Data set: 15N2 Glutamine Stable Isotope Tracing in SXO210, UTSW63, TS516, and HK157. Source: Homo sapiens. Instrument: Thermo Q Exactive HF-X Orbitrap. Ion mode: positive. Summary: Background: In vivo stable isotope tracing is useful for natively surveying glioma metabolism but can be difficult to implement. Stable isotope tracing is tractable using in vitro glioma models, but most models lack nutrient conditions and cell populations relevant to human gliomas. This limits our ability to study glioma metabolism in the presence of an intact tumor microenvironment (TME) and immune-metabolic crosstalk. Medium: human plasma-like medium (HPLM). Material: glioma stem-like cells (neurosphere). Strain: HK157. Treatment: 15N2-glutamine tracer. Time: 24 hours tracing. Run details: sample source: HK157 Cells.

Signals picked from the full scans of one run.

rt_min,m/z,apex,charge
15.50,283.047,1.7e5,-
15.50,227.021,1.7e5,-
15.50,175.118,1.5e5,-
15.50,249.058,1.3e5,-
15.50,179.990,1.2e5,-
15.50,81.070,1.1e5,-
15.50,269.018,1.0e5,-
15.50,79.054,9.5e4,-
15.50,187.029,8.5e4,-
15.50,322.076,8.5e4,-
15.50,330.157,8.1e4,-
15.50,214.090,8.0e4,-
15.50,210.010,7.2e4,-
15.50,90.055,7.2e4,-
15.50,171.112,7.1e4,-
15.50,210.990,6.0e4,-
15.50,130.086,6.0e4,-
15.50,222.984,5.6e4,-
15.50,406.172,4.8e4,-
15.50,157.122,4.7e4,-
15.50,111.080,4.3e4,-
15.50,317.941,4.3e4,-
15.50,124.039,4.0e4,-
15.50,184.073,4.0e4,-
15.50,127.075,3.6e4,-
15.50,190.071,3.6e4,-
15.50,251.094,3.5e4,-
15.50,156.076,3.0e4,-
15.50,315.066,2.9e4,-
15.50,97.028,2.5e4,-
15.52,74.060,1.8e5,-
15.52,234.076,1.7e5,-
15.52,73.047,1.7e5,-
15.52,313.130,1.3e5,-
15.52,275.923,1.2e5,-
15.52,153.127,9.1e4,-
15.52,167.055,7.7e4,-
15.52,285.008,7.1e4,-
15.52,155.990,6.8e4,-
15.52,301.057,6.7e4,-
15.52,90.037,6.6e4,-
15.52,262.110,6.2e4,-
15.52,211.008,6.1e4,-
15.52,300.859,5.9e4,-
15.52,508.001,5.4e4,-
15.52,147.112,4.7e4,-
15.52,86.042,4.6e4,-
15.52,171.137,4.3e4,-
15.52,194.117,4.2e4,-
15.52,189.072,3.9e4,-
15.52,263.086,3.7e4,-
15.52,151.041,3.7e4,-
15.52,174.000,3.6e4,-
15.52,162.075,3.6e4,-
15.52,373.114,3.3e4,-
15.52,77.578,3.0e4,-
15.52,129.091,2.8e4,-
15.52,77.635,2.4e4,-
15.54,226.042,3.0e5,-
15.54,84.044,2.0e5,-
15.54,120.023,2.0e5,-
15.54,210.079,1.8e5,-
15.54,123.055,1.1e5,-
15.54,240.097,1.0e5,-
15.54,231.061,9.5e4,-
15.54,202.068,9.0e4,-
15.54,198.984,7.7e4,-
15.54,388.149,7.6e4,-
15.54,150.044,7.3e4,-
15.54,432.084,7.1e4,-
15.54,82.073,6.6e4,-
15.54,329.163,6.1e4,-
15.54,95.060,5.7e4,-
15.54,102.055,5.2e4,-
15.54,238.110,4.4e4,-
15.54,350.884,4.1e4,-
15.54,274.943,4.1e4,-
15.54,88.050,4.0e4,-
15.54,77.623,3.2e4,-
15.56,130.049,2.3e5,-
15.56,224.835,1.5e5,-
15.56,352.920,1.5e5,-
15.56,104.070,1.4e5,-
15.56,405.174,1.3e5,-
15.56,160.901,9.8e4,-
15.56,109.101,9.6e4,-
15.56,359.027,9.2e4,-
15.56,314.112,7.2e4,-
15.56,118.068,7.0e4,-
15.56,121.007,6.3e4,-
15.56,313.982,6.2e4,-
15.56,123.084,6.2e4,-
15.56,368.894,5.8e4,-
15.56,365.104,5.6e4,-
15.56,99.055,5.3e4,-
15.56,343.014,5.1e4,-
15.56,100.039,4.0e4,-
